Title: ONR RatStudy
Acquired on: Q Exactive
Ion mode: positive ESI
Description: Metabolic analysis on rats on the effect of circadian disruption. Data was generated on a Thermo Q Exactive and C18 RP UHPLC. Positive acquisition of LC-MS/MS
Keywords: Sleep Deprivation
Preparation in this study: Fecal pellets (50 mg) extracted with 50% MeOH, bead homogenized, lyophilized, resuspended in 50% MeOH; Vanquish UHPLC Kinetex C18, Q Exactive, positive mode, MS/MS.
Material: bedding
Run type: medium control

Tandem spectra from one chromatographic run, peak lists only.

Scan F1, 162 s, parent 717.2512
130.0956 (34) / 137.0596 (120) / 147.0435 (147) / 175.0365 (999) / 189.0526 (49) / 205.0478 (155) / 206.0514 (44) / 215.0668 (51) / 216.0733 (33) / 265.0876 (41) / 351.9512 (29) / 367.1177 (40) / 445.1494 (55) / 545.7806 (31) / 717.2530 (312)

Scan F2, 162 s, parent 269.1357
56.9654 (6) / 69.0705 (5) / 79.0544 (6) / 93.0700 (11) / 97.1015 (6) / 107.0856 (6) / 125.0959 (6) / 131.0858 (7) / 149.0961 (9) / 171.0330 (25) / 189.0432 (15) / 201.0472 (7) / 208.0857 (6) / 209.0482 (23) / 213.1128 (6) / 227.0592 (176) / 228.0623 (27) / 245.0696 (374) / 246.0730 (54) / 247.0725 (8) / 263.0800 (146) / 264.0834 (23) / 269.1357 (999)

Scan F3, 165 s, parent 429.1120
85.0301 (21) / 107.0508 (15) / 123.0441 (265) / 124.0489 (18) / 145.0261 (308) / 146.0294 (21) / 185.0421 (304) / 186.0466 (15) / 217.0476 (29) / 228.0761 (7) / 232.0708 (661) / 233.0745 (94) / 245.0704 (22) / 259.0454 (13) / 266.0543 (18) / 267.0625 (25) / 293.0271 (15) / 307.0783 (76) / 308.0789 (15) / 389.1877 (17) / 412.1192 (28) / 429.1080 (999)

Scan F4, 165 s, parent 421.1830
71.0858 (32) / 81.0336 (13) / 85.1017 (13) / 123.0439 (65) / 125.0601 (11) / 137.0598 (125) / 147.0442 (19) / 149.0234 (36) / 149.0599 (12) / 151.0390 (211) / 152.0429 (10) / 153.0547 (133) / 155.0704 (19) / 165.0544 (12) / 167.0703 (66) / 177.0543 (15) / 178.0625 (61) / 179.0698 (43) / 181.0495 (19) / 183.0652 (19) / 195.0648 (12) / 196.0735 (20) / 207.0654 (13) / 211.0943 (17) / 225.0767 (97) / 233.0762 (999) / 234.0796 (101) / 245.0690 (17) / 249.1124 (16) / 251.0887 (10) / 383.1643 (63) / 401.1757 (51) / 402.1774 (12) / 421.1852 (33)

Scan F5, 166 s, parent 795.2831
65.9964 (30) / 137.0598 (85) / 175.0365 (397) / 176.0409 (38) / 202.1805 (40) / 205.0471 (999) / 206.0509 (88) / 219.0630 (411) / 249.0746 (51) / 287.0902 (56) / 406.1476 (43) / 432.2721 (41) / 512.1776 (43) / 522.0433 (44) / 647.7537 (38) / 702.0278 (48)

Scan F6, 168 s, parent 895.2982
185.0424 (112) / 189.0156 (15) / 309.0732 (85) / 351.0697 (98) / 352.0715 (12) / 447.1625 (999) / 448.1662 (185) / 471.1260 (970) / 472.1302 (182)

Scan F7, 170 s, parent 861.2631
51.9264 (14) / 55.9510 (16) / 95.9903 (20) / 137.0597 (27) / 147.0445 (21) / 185.0424 (120) / 249.7165 (18) / 286.3212 (19) / 309.0724 (84) / 351.0683 (35) / 413.1203 (20) / 419.9437 (20) / 470.8846 (18) / 471.1266 (999) / 472.1299 (179) / 554.1738 (22) / 623.6146 (23)

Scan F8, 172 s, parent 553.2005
55.0184 (49) / 69.0339 (45) / 85.0287 (90) / 95.0492 (26) / 97.0283 (49) / 103.0542 (27) / 105.0335 (999) / 106.0368 (53) / 107.0492 (540) / 119.0493 (43) / 123.0439 (50) / 127.0389 (108) / 131.0491 (142) / 133.0649 (22) / 137.0596 (244) / 145.0498 (56) / 147.0439 (139) / 149.0596 (26) / 151.0390 (27) / 161.0598 (191) / 163.0749 (27) / 167.0705 (48) / 175.0752 (59) / 177.0547 (56) / 179.0703 (514) / 180.0739 (58) / 181.0494 (98) / 183.0648 (22) / 203.0703 (80) / 207.0650 (25) / 221.0818 (107) / 231.0648 (24) / 249.0755 (53) / 267.0859 (268) / 268.0887 (26) / 355.1181 (68)

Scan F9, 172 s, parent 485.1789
73.9670 (8) / 85.0281 (13) / 107.0490 (76) / 137.0598 (40) / 138.0641 (8) / 140.0681 (18) / 214.7470 (9) / 221.0789 (11) / 296.0226 (9) / 328.2217 (10) / 331.1444 (9) / 380.1203 (21) / 395.1115 (32) / 410.1335 (168) / 411.1368 (58) / 455.1691 (16) / 485.1784 (999)

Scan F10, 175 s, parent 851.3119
95.8697 (49) / 175.0368 (999) / 176.0405 (83) / 205.0470 (990) / 359.1869 (63) / 416.1450 (64) / 429.1506 (70) / 441.1515 (94) / 471.1599 (112) / 564.0065 (61) / 754.8475 (63)

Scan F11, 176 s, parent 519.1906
85.0286 (74) / 131.0492 (35) / 137.0598 (999) / 138.0632 (62) / 147.0446 (55) / 151.0755 (61) / 161.0595 (151) / 163.0759 (132) / 165.0548 (68) / 167.0557 (33) / 173.0599 (30) / 175.0753 (77) / 177.0544 (70) / 187.0753 (130) / 191.0703 (82) / 215.0700 (29) / 217.0858 (118) / 247.0728 (48) / 277.0862 (81) / 279.1002 (29) / 289.0854 (150) / 290.0911 (28) / 291.1010 (67) / 297.1097 (33) / 299.0613 (84) / 307.0957 (254) / 308.1011 (64) / 309.1114 (81) / 321.1116 (263) / 322.1158 (68) / 323.1267 (84) / 327.1233 (187) / 328.1263 (56) / 339.1229 (196) / 340.1288 (65) / 357.1348 (70)

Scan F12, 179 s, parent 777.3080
111.0419 (14) / 137.0596 (43) / 159.0418 (999) / 160.0450 (62) / 175.0367 (560) / 176.0404 (34) / 181.0481 (10) / 204.0757 (45) / 209.0800 (10) / 220.0706 (39) / 356.1217 (54) / 384.1541 (37) / 397.1620 (184) / 398.1649 (30) / 413.1560 (15) / 428.1796 (33) / 571.7598 (11) / 777.3091 (114)

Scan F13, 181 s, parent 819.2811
128.9408 (25) / 137.0594 (49) / 175.0360 (222) / 181.0488 (133) / 205.0473 (999) / 206.0505 (48) / 221.1682 (30) / 256.7488 (25) / 385.1258 (39) / 399.1410 (36) / 409.1268 (33) / 596.1979 (29) / 628.9675 (26) / 692.6319 (29)

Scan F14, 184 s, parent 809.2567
63.9141 (24) / 105.0335 (37) / 137.0597 (263) / 138.0633 (38) / 151.0396 (30) / 161.0604 (59) / 167.0705 (194) / 179.0710 (54) / 181.0498 (161) / 187.0755 (33) / 205.0474 (999) / 206.0500 (55) / 218.0552 (32) / 225.0574 (29) / 233.0806 (31) / 271.0958 (36) / 333.0620 (133) / 373.8320 (34) / 399.1057 (145) / 413.1215 (39) / 413.6637 (27) / 415.1425 (28) / 428.1747 (27) / 429.1520 (104) / 604.8019 (29)

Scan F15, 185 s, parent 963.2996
50.9439 (51) / 73.0825 (58) / 131.0494 (65) / 137.0597 (302) / 149.0280 (63) / 161.0589 (83) / 161.1393 (80) / 163.1296 (65) / 167.0708 (109) / 205.0467 (160) / 230.0565 (98) / 256.0711 (79) / 333.0631 (999) / 334.0687 (110) / 358.1365 (71) / 455.3567 (85) / 456.1360 (102) / 635.1994 (132) / 653.2220 (652) / 654.2211 (158) / 679.8257 (78) / 916.0059 (76)

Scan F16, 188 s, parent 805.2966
51.0123 (37) / 121.0285 (578) / 121.0648 (50) / 137.0603 (126) / 145.9777 (46) / 161.0598 (62) / 167.0708 (255) / 175.0364 (774) / 177.0548 (70) / 185.7758 (50) / 191.0694 (57) / 203.1169 (53) / 205.0471 (999) / 207.0660 (232) / 209.0803 (102) / 225.0760 (51)

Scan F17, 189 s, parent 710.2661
69.0339 (36) / 85.0285 (18) / 95.0490 (17) / 97.0284 (18) / 105.0336 (872) / 106.0369 (49) / 107.0492 (999) / 108.0526 (56) / 109.0284 (12) / 123.0443 (15) / 127.0390 (92) / 137.0601 (19) / 145.0500 (17) / 205.0483 (16) / 231.0651 (44) / 249.0756 (52) / 267.0860 (397) / 268.0893 (50) / 365.1979 (12) / 367.2100 (24) / 447.3547 (14)

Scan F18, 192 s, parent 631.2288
107.0492 (47) / 111.0443 (38) / 121.0285 (45) / 125.0595 (20) / 131.0493 (16) / 133.0287 (19) / 137.0600 (79) / 147.0442 (45) / 153.0548 (227) / 161.0599 (33) / 167.0703 (179) / 173.0595 (18) / 175.0757 (40) / 179.0701 (31) / 181.0496 (999) / 182.0528 (82) / 191.0705 (40) / 195.0654 (15) / 205.0861 (18) / 207.0648 (47) / 209.0808 (68) / 221.0814 (44) / 233.0813 (109) / 235.0962 (47) / 261.0764 (17) / 279.0868 (39) / 295.0980 (17) / 325.1069 (107) / 326.1122 (16) / 339.1244 (15) / 357.1335 (88) / 358.1364 (19) / 373.1983 (16) / 401.1229 (47) / 415.1388 (262) / 416.1430 (78)

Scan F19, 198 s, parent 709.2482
69.0339 (45) / 79.0545 (12) / 85.0286 (17) / 97.0285 (30) / 105.0336 (999) / 106.0370 (86) / 107.0492 (750) / 108.0524 (73) / 123.0441 (30) / 127.0393 (107) / 137.0597 (34) / 145.0496 (29) / 167.0701 (11) / 175.0360 (54) / 205.0472 (262) / 206.0505 (12) / 218.0552 (11) / 231.0650 (48) / 232.0692 (10) / 249.0754 (75) / 267.0860 (431) / 267.1150 (15) / 268.0897 (99) / 293.0990 (71) / 307.1137 (59) / 409.1193 (11) / 447.3490 (13) / 709.2441 (41)

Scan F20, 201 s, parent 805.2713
107.0492 (14) / 121.0279 (14) / 131.0489 (14) / 137.0603 (48) / 160.0136 (20) / 161.0597 (19) / 167.0701 (108) / 175.0364 (150) / 176.0402 (51) / 177.0546 (15) / 191.0702 (19) / 193.0485 (13) / 205.0473 (999) / 206.0506 (110) / 289.0850 (14) / 401.2728 (18) / 407.3966 (16) / 805.2751 (29)

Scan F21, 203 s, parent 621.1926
105.0339 (76) / 107.0492 (58) / 121.0278 (35) / 131.0491 (65) / 137.0598 (149) / 150.8617 (28) / 167.0705 (75) / 175.0366 (999) / 176.0397 (42) / 179.0700 (35) / 230.0551 (66) / 231.0608 (36) / 250.2028 (32) / 309.1087 (28) / 324.6579 (32) / 383.1113 (72) / 397.1271 (57) / 426.1287 (202) / 427.1343 (36) / 621.1920 (351)

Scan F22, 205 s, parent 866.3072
95.0492 (33) / 107.0492 (884) / 108.0526 (49) / 111.0443 (46) / 119.0492 (113) / 121.0284 (44) / 137.0599 (66) / 139.0389 (61) / 163.0757 (10) / 167.0704 (84) / 181.0496 (55) / 191.0699 (11) / 199.0752 (24) / 205.0479 (10) / 207.0648 (22) / 209.0802 (11) / 213.0911 (999) / 214.0946 (122) / 245.0796 (10) / 249.0729 (47) / 277.0681 (48) / 295.0807 (28) / 397.1285 (39) / 401.1220 (11) / 447.3464 (33)

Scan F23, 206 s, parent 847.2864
73.9333 (39) / 137.0599 (153) / 161.0603 (47) / 167.0704 (68) / 175.0368 (999) / 175.0760 (37) / 177.0546 (53) / 181.0503 (39) / 185.7790 (35) / 191.0705 (59) / 201.0535 (43) / 205.0474 (471) / 231.0627 (45) / 255.0619 (159) / 256.0707 (134) / 316.7595 (37) / 378.8979 (40) / 385.1278 (38) / 411.4677 (38) / 429.4294 (36) / 438.4735 (38) / 469.1528 (108)

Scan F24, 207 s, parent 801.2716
107.0492 (135) / 121.0284 (344) / 137.0599 (69) / 149.0600 (55) / 161.0595 (25) / 167.0704 (999) / 168.0738 (136) / 175.0367 (619) / 175.0765 (48) / 176.0404 (29) / 177.0544 (55) / 181.0493 (147) / 191.0700 (88) / 205.0474 (105) / 209.0810 (120) / 217.0867 (54) / 219.0632 (140) / 233.0805 (57) / 235.0966 (56) / 245.0809 (345) / 246.0844 (66) / 263.0916 (85) / 307.0942 (54) / 339.1232 (27) / 349.1057 (26) / 367.1176 (71) / 381.1321 (47) / 383.1514 (26) / 385.1266 (206) / 386.1281 (29) / 399.1432 (264) / 400.1458 (72) / 408.1176 (31) / 417.1552 (167) / 418.1574 (58) / 801.2656 (81)

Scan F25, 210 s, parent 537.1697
69.0339 (125) / 85.0287 (43) / 105.0336 (77) / 107.0491 (323) / 121.0285 (927) / 122.0316 (43) / 131.0494 (90) / 137.0599 (342) / 139.0391 (112) / 151.0387 (45) / 151.0753 (44) / 161.0604 (136) / 167.0703 (918) / 168.0739 (99) / 175.0757 (45) / 181.0497 (340) / 191.0699 (45) / 217.0863 (531) / 218.0898 (76) / 219.0654 (45) / 245.0811 (999) / 246.0841 (119) / 279.1012 (75) / 299.0614 (219) / 300.0626 (44) / 307.0957 (138) / 311.1270 (43) / 331.1177 (102) / 335.0929 (74) / 339.1230 (259) / 367.1181 (431) / 368.1241 (177) / 369.1320 (46) / 371.1500 (109) / 384.1195 (47) / 399.1429 (371)

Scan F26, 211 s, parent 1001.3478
62.9468 (40) / 121.0286 (82) / 137.0596 (248) / 153.0556 (70) / 161.0593 (65) / 167.0703 (350) / 175.0367 (244) / 177.0542 (59) / 179.0703 (54) / 181.0489 (73) / 191.0707 (111) / 193.0856 (53) / 205.0475 (999) / 207.0644 (59) / 218.0543 (56) / 339.1244 (56) / 442.9042 (54) / 468.6591 (60)

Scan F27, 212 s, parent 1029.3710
107.0490 (34) / 121.0284 (58) / 123.9682 (31) / 137.0597 (182) / 161.0590 (36) / 163.0769 (30) / 167.0707 (215) / 175.0367 (999) / 176.0403 (56) / 177.0553 (37) / 181.0497 (52) / 188.0457 (45) / 205.0468 (451) / 207.0656 (42) / 219.0632 (68) / 251.3151 (29) / 321.2440 (29) / 385.1253 (170) / 386.1272 (37) / 398.1268 (35) / 399.1419 (136) / 933.7651 (36) / 986.0718 (34)

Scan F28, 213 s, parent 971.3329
103.0538 (31) / 107.0492 (37) / 121.0284 (121) / 131.0494 (170) / 137.0599 (322) / 147.0443 (39) / 151.0391 (119) / 151.0755 (88) / 153.0544 (45) / 161.0597 (109) / 163.0760 (290) / 167.0705 (500) / 173.0603 (52) / 175.0367 (734) / 175.0759 (40) / 179.0700 (86) / 181.0494 (216) / 189.0529 (31) / 191.0703 (246) / 203.0699 (56) / 204.0404 (37) / 205.0475 (999) / 205.0864 (43) / 206.0505 (90) / 207.0651 (221) / 209.0806 (39) / 217.0851 (33) / 232.0708 (50) / 263.0920 (35) / 337.1059 (43) / 401.1209 (218) / 416.1464 (30) / 417.1558 (56) / 429.1531 (42) / 507.3203 (30) / 591.1859 (110)

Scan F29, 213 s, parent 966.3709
107.0492 (169) / 121.0284 (563) / 131.0491 (81) / 133.0284 (112) / 137.0597 (561) / 147.0441 (103) / 167.0703 (999) / 175.0758 (93) / 179.0704 (93) / 181.0499 (232) / 191.0704 (116) / 195.0657 (129) / 203.0703 (111) / 205.0475 (86) / 217.0863 (99) / 233.0806 (202) / 234.0877 (137) / 235.0965 (174) / 245.0801 (139) / 263.0915 (106) / 277.0862 (82) / 297.1110 (87) / 309.1115 (86) / 315.1224 (333) / 327.1221 (99) / 337.1056 (95) / 351.2138 (108) / 367.1173 (103) / 383.1468 (125) / 387.1423 (118) / 397.1256 (86) / 399.1441 (111) / 415.1381 (136) / 416.1456 (98) / 417.1546 (130) / 565.2112 (83)

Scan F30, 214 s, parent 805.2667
107.0494 (45) / 121.0282 (62) / 131.0491 (44) / 137.0599 (174) / 153.0546 (43) / 161.0598 (38) / 163.0751 (36) / 167.0699 (319) / 175.0370 (32) / 181.0500 (103) / 191.0717 (96) / 203.0714 (37) / 205.0473 (999) / 206.0504 (182) / 209.0811 (31) / 215.0687 (34) / 239.9715 (29) / 581.6856 (35) / 608.4052 (31) / 611.3512 (36)

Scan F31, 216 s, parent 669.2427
103.0543 (45) / 121.0285 (999) / 122.0317 (59) / 131.0492 (136) / 133.0285 (375) / 137.0598 (145) / 140.0682 (222) / 165.0545 (65) / 167.0703 (74) / 191.0702 (38) / 261.0910 (38) / 289.0872 (49) / 291.1017 (56) / 292.1078 (38) / 293.1165 (41) / 306.0883 (44) / 307.0948 (49) / 319.0961 (66) / 320.1029 (49) / 321.1108 (116) / 334.1189 (38) / 335.1275 (101) / 338.1132 (44) / 349.1078 (206) / 350.1128 (72) / 351.1234 (196) / 352.1281 (41) / 353.1382 (45) / 366.1074 (41) / 366.1468 (177) / 367.1523 (70) / 381.1340 (172) / 499.1758 (42) / 500.1822 (37) / 531.2014 (496) / 532.2050 (156)

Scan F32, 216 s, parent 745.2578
105.0336 (47) / 107.0491 (46) / 121.0285 (183) / 131.0494 (103) / 137.0598 (417) / 151.0386 (162) / 153.0552 (175) / 161.0599 (167) / 167.0704 (504) / 175.0368 (944) / 175.0755 (110) / 176.0400 (93) / 177.0541 (43) / 181.0496 (255) / 187.0753 (41) / 191.0704 (319) / 203.0699 (47) / 204.0395 (86) / 205.0473 (999) / 205.0866 (44) / 206.0507 (100) / 207.0655 (94) / 277.0863 (94) / 297.1111 (99) / 321.1114 (87) / 322.1172 (41) / 327.1227 (118) / 339.1236 (190) / 340.1284 (120) / 341.1371 (88) / 349.1075 (113) / 357.1317 (44) / 381.1325 (41) / 410.1345 (133) / 411.1422 (44) / 607.2144 (164)

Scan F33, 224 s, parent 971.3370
107.0492 (73) / 121.0288 (278) / 131.0492 (83) / 137.0597 (860) / 149.0600 (165) / 151.0392 (63) / 153.0549 (84) / 161.0597 (156) / 163.0758 (197) / 167.0705 (759) / 173.0597 (75) / 175.0368 (657) / 175.0754 (81) / 177.0546 (67) / 179.0707 (80) / 181.0493 (422) / 191.0708 (299) / 193.0860 (89) / 205.0472 (999) / 205.0859 (60) / 206.0506 (66) / 207.0653 (548) / 209.0810 (338) / 217.0872 (65) / 218.0554 (68) / 235.0977 (62) / 237.0915 (68) / 247.0752 (65) / 265.0847 (254) / 277.0858 (177) / 283.0955 (143) / 297.1123 (318) / 299.1278 (61) / 309.1151 (75) / 325.1056 (72) / 417.1543 (148)

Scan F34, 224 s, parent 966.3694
107.0491 (131) / 121.0284 (817) / 131.0495 (131) / 133.0284 (89) / 137.0598 (653) / 147.0441 (119) / 149.0596 (97) / 151.0389 (102) / 167.0703 (999) / 168.0737 (59) / 175.0750 (100) / 177.0554 (93) / 179.0698 (98) / 181.0497 (377) / 191.0704 (181) / 195.0656 (98) / 203.0698 (116) / 207.0658 (121) / 209.0809 (120) / 217.0856 (114) / 219.0648 (112) / 233.0809 (158) / 234.0882 (182) / 235.0959 (152) / 245.0813 (58) / 277.0852 (102) / 315.1227 (156) / 337.1063 (121) / 339.1227 (111) / 357.1337 (59) / 367.1186 (91) / 369.1368 (174) / 399.1437 (143) / 415.1396 (142) / 416.1466 (96) / 417.1554 (96)

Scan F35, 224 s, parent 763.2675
107.0493 (125) / 121.0285 (599) / 121.0649 (82) / 131.0492 (100) / 133.0283 (80) / 137.0594 (223) / 149.0598 (130) / 151.0388 (130) / 153.0547 (120) / 161.0598 (106) / 167.0704 (999) / 168.0739 (110) / 173.0600 (164) / 177.0542 (171) / 181.0496 (676) / 182.0532 (92) / 191.0705 (386) / 192.0745 (75) / 205.0857 (131) / 207.0653 (405) / 209.0806 (222) / 217.0858 (113) / 233.0813 (120) / 235.0965 (92) / 245.0802 (82) / 323.0910 (82) / 324.0952 (47) / 337.1055 (109) / 349.1075 (115) / 355.1173 (125) / 356.1218 (107) / 357.1331 (81) / 367.1189 (75) / 369.1338 (68) / 383.1471 (72) / 399.1442 (112)

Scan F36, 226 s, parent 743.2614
55.0184 (101) / 111.0440 (171) / 121.0283 (215) / 125.0598 (123) / 137.0598 (397) / 153.0548 (999) / 161.0597 (115) / 162.0672 (94) / 167.0701 (221) / 175.0367 (122) / 175.0752 (93) / 203.0700 (102) / 205.0473 (537) / 245.0814 (176) / 252.0780 (105) / 265.0859 (96) / 267.1007 (106) / 277.0866 (108) / 295.0955 (235) / 297.1107 (108) / 307.0958 (146) / 309.1102 (136) / 310.1183 (106) / 321.1115 (104) / 323.0913 (995) / 324.0955 (238) / 325.1071 (106) / 327.1219 (152) / 337.1060 (142) / 339.1234 (153) / 340.1303 (129) / 353.2306 (392) / 354.2339 (131) / 355.1181 (846) / 356.1216 (149) / 367.1163 (92)

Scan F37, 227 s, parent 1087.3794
58.9453 (23) / 64.9922 (29) / 70.0655 (45) / 121.0284 (120) / 137.0596 (141) / 161.0595 (45) / 167.0701 (147) / 175.0372 (201) / 181.0501 (38) / 191.0708 (33) / 205.0472 (999) / 207.0651 (67) / 231.0627 (57) / 272.0827 (28) / 333.9572 (33) / 349.1088 (38) / 369.1957 (35) / 375.2146 (61) / 381.1331 (124) / 383.1509 (38) / 387.2064 (33) / 415.1421 (34) / 649.2218 (39) / 679.2390 (43)

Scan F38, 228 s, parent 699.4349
121.0284 (199) / 133.1013 (29) / 137.0596 (48) / 149.0588 (13) / 153.0546 (47) / 167.0706 (30) / 173.1175 (35) / 177.0547 (29) / 209.0806 (13) / 213.1489 (22) / 229.0748 (154) / 247.0853 (38) / 269.1054 (61) / 269.1889 (20) / 277.2154 (27) / 287.1167 (22) / 295.2264 (13) / 307.0953 (44) / 333.1725 (56) / 333.2072 (31) / 339.1236 (26) / 340.1289 (13) / 347.1818 (27) / 349.1066 (14) / 349.1994 (72) / 351.1810 (78) / 351.2172 (28) / 353.2303 (177) / 354.2332 (42) / 368.2119 (14) / 369.1953 (999) / 370.1989 (178) / 381.1335 (31) / 387.2058 (170) / 388.2090 (32) / 699.4395 (22)

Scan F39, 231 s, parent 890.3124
121.0284 (308) / 133.0284 (45) / 137.0598 (75) / 161.0604 (38) / 167.0705 (79) / 203.0321 (81) / 205.0484 (24) / 219.0631 (55) / 248.0828 (113) / 261.0899 (46) / 276.0772 (46) / 278.0930 (50) / 289.0858 (48) / 291.1011 (43) / 306.0888 (90) / 307.0944 (56) / 308.1030 (44) / 319.0962 (68) / 320.1021 (26) / 321.1118 (147) / 322.1163 (50) / 334.0826 (47) / 337.1070 (25) / 338.1120 (39) / 349.1072 (198) / 350.1129 (65) / 357.1322 (51) / 366.1110 (72) / 367.1167 (62) / 369.1339 (38) / 381.1335 (999) / 382.1376 (216) / 399.1445 (243) / 400.1474 (43) / 519.1638 (130) / 520.1677 (44)

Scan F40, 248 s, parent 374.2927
67.0547 (414) / 71.0860 (356) / 79.0546 (540) / 81.0701 (707) / 91.0545 (345) / 93.0702 (404) / 95.0856 (668) / 97.0649 (434) / 97.1015 (428) / 99.0806 (647) / 105.0700 (424) / 107.0495 (345) / 107.0856 (606) / 109.1010 (633) / 119.0854 (405) / 121.0284 (999) / 121.0653 (410) / 123.0803 (523) / 125.0963 (897) / 133.1010 (601) / 137.0596 (504) / 149.0599 (405) / 149.0964 (357) / 151.0757 (732) / 151.1121 (616) / 153.0912 (364) / 167.0701 (624) / 169.0864 (464) / 169.1224 (510) / 189.1123 (475) / 293.2114 (516) / 321.2069 (405) / 333.1738 (357) / 339.1806 (433) / 355.1886 (351) / 357.2022 (339)
